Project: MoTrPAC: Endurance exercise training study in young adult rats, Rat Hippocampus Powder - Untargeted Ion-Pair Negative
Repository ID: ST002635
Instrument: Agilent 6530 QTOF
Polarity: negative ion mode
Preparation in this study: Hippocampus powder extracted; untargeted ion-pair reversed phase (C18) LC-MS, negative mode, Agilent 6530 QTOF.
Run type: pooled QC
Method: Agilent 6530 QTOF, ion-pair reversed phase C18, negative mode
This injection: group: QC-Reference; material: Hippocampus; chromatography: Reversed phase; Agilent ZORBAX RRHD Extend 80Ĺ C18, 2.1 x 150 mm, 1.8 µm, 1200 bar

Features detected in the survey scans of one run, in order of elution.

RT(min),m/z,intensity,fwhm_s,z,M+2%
1.29,242.960,1.8e3,5,-,-
1.29,1005.167,1.8e3,4,-,-
1.29,99.926,1.7e3,4,-,-
1.29,276.987,1.6e3,7,-,-
1.29,668.178,1.3e3,5,-,-
1.29,793.191,1.3e3,5,1,-
1.29,652.105,1.1e3,5,-,-
1.29,902.132,8.6e2,4,-,-
1.29,466.125,7.9e2,9,-,-
1.31,1045.008,2.2e3,5,-,-
1.31,886.204,1.8e3,4,-,-
1.31,669.199,1.1e3,5,-,-
1.31,777.115,1.1e3,5,-,-
1.31,893.275,9.4e2,4,-,-
1.31,536.089,9.1e2,6,-,-
1.31,761.190,7.4e2,5,-,-
1.33,387.165,1.3e3,4,-,-
1.33,543.162,8.8e2,5,-,-
1.34,628.177,1.1e3,5,-,-
1.36,1051.944,1.6e3,5,-,-
1.36,1079.939,7.4e2,4,-,-
1.41,323.077,1.7e3,14,-,-
1.41,242.080,1.1e3,6,-,-
1.43,59.014,1.8e3,7,-,-
1.43,78.960,1.1e3,5,-,-
1.43,506.145,9.6e2,10,-,-
1.43,1092.198,6.4e2,12,-,-
1.44,281.031,1.5e3,16,-,-
1.44,611.140,8.3e2,17,-,-
1.44,792.015,6.9e2,17,-,-
1.46,975.078,8.4e2,13,-,-
1.46,215.032,8.2e2,9,-,-
1.46,595.093,7.0e2,5,-,-
1.46,158.938,6.4e2,11,-,-
1.46,494.122,6.1e2,7,-,-
1.46,1046.046,6.1e2,13,-,-
1.48,812.079,1.4e3,11,-,-
1.48,788.179,1.2e3,12,-,-
1.48,951.178,1.0e3,11,-,-
1.48,279.073,7.7e2,6,-,-
